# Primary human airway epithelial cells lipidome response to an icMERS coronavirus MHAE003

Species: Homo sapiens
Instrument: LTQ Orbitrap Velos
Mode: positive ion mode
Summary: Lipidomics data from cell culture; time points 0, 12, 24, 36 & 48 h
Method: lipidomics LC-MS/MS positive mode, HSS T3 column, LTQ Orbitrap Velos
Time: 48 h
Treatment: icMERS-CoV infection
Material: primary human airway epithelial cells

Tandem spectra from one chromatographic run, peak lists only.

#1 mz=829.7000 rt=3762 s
184.0927  100%, 185.0590  28%, 186.1036  12%, 644.8102  4%, 687.8115  4%, 688.8221  16%, 769.7445  3%, 770.8813  5%, 811.0946  5%, 812.0027  46%

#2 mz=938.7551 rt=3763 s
378.4010  13%, 502.8642  12%, 549.8229  12%, 559.8589  16%, 561.6364  10%, 567.9122  21%, 568.9083  52%, 569.8907  27%, 601.8734  11%, 702.7994  29%, 784.0527  22%, 798.1304  13%, 826.1475  18%, 827.2170  16%, 840.8494  24%, 852.1987  12%, 853.1917  12%, 869.0193  11%, 870.2283  20%, 879.0520  38%, 881.0973  19%, 893.0300  10%, 903.0519  21%, 906.2100  10%, 920.1517  37%, 921.0298  100%, 922.0533  13%, 929.6127  15%

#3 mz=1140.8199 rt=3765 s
293.8346  14%, 304.1816  13%, 438.6758  23%, 489.6775  14%, 523.9457  14%, 555.8752  21%, 556.5835  61%, 566.5225  17%, 574.7527  26%, 578.5972  30%, 580.7826  32%, 600.1880  14%, 606.0197  23%, 648.9005  13%, 653.0417  24%, 654.9266  29%, 780.8354  18%, 883.1324  37%, 884.7542  14%, 900.7875  26%, 916.9088  36%, 918.3812  17%, 977.9653  15%, 1012.7731  22%, 1028.5598  16%, 1081.1884  15%, 1123.2506  100%, 1123.9240  13%

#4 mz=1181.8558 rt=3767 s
393.6741  13%, 512.2653  9%, 570.5879  13%, 572.5519  13%, 598.9398  21%, 655.0141  11%, 661.8275  9%, 696.0192  13%, 760.9126  9%, 793.1094  12%, 813.7620  22%, 846.4612  9%, 903.8717  11%, 932.1104  9%, 971.0629  15%, 1007.2050  12%, 1021.1511  27%, 1028.5725  10%, 1029.6530  17%, 1069.4730  13%, 1070.8805  12%, 1075.0802  9%, 1123.3093  62%, 1124.1234  10%, 1127.4426  20%, 1153.0381  15%, 1165.3444  100%, 1166.1859  14%

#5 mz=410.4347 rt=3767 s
95.0034  100%, 170.0063  39%, 172.1004  35%, 181.1830  51%, 217.2259  81%, 300.2893  54%, 310.7564  46%, 318.2967  63%, 330.4044  34%, 337.7191  61%, 349.6631  43%, 354.6747  35%, 355.6931  43%, 394.4537  78%

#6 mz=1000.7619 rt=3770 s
184.0719  4%, 263.3051  2%, 268.3326  2%, 300.8922  2%, 324.2469  2%, 365.1011  2%, 398.3738  2%, 442.8448  2%, 526.9363  2%, 692.4662  2%, 696.5666  2%, 766.4417  3%, 994.1155  2%, 1000.7509  100%

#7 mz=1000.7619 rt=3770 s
440.4144  5%, 658.8475  48%, 673.6902  9%, 676.9500  10%, 719.7188  5%, 888.0275  6%, 889.1066  5%, 941.2000  8%, 943.1094  5%, 983.0012  100%

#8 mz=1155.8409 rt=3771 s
498.5904  17%, 501.5912  15%, 544.4703  15%, 546.6949  17%, 548.5831  75%, 550.2290  23%, 553.7493  33%, 554.5671  22%, 579.6052  14%, 580.6175  15%, 598.7733  12%, 769.9565  17%, 788.0957  14%, 843.1343  17%, 848.3706  14%, 855.0707  11%, 890.8124  19%, 899.4508  13%, 909.2716  16%, 958.0386  22%, 995.2179  31%, 1045.2909  14%, 1097.4370  34%, 1098.2054  27%, 1099.3372  28%, 1111.1361  11%, 1123.2981  24%, 1139.3763  100%

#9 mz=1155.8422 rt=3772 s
401.4955  46%, 449.7971  46%, 469.2532  27%, 495.3790  26%, 498.5974  38%, 528.5389  26%, 533.4702  58%, 543.5993  43%, 546.5830  77%, 593.5352  36%, 647.2529  57%, 661.9034  28%, 698.0133  31%, 722.0778  58%, 860.0508  54%, 894.3276  43%, 918.1562  46%, 930.8575  40%, 952.1143  47%, 994.9474  27%, 1044.2639  64%, 1082.4901  71%, 1096.7830  70%, 1098.7358  54%, 1100.2109  60%, 1120.3209  100%, 1128.5055  47%, 1138.6428  85%

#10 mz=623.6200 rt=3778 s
604.9391  27%, 605.8736  100%, 606.5984  6%

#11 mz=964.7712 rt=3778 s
283.3084  8%, 378.3978  7%, 404.4557  11%, 482.7645  100%, 483.7284  39%, 559.7615  10%, 577.8074  34%, 587.8043  16%, 594.8484  87%, 595.8813  46%, 606.8646  9%, 607.9937  9%, 613.8308  6%, 626.7998  8%, 665.7811  8%, 682.9388  5%, 684.8712  6%, 728.8658  18%, 832.1245  5%, 867.1069  9%, 895.6919  9%, 907.1329  6%, 911.9590  5%, 914.0441  9%, 930.2308  11%, 946.1339  16%, 947.1478  27%, 948.0345  23%

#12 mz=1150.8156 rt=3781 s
284.0414  5%, 398.1803  5%, 420.6797  5%, 466.7659  6%, 502.0185  7%, 527.4199  7%, 547.4909  8%, 548.5628  100%, 590.4562  8%, 618.7919  8%, 634.8287  11%, 646.0242  7%, 662.9430  10%, 664.1810  6%, 664.8911  12%, 691.2421  7%, 773.2487  10%, 804.9240  6%, 826.0024  8%, 858.7113  6%, 966.3435  8%, 988.1740  6%, 988.9865  6%, 1022.0127  8%, 1039.2875  32%, 1046.0159  8%, 1091.1201  29%, 1133.2407  37%
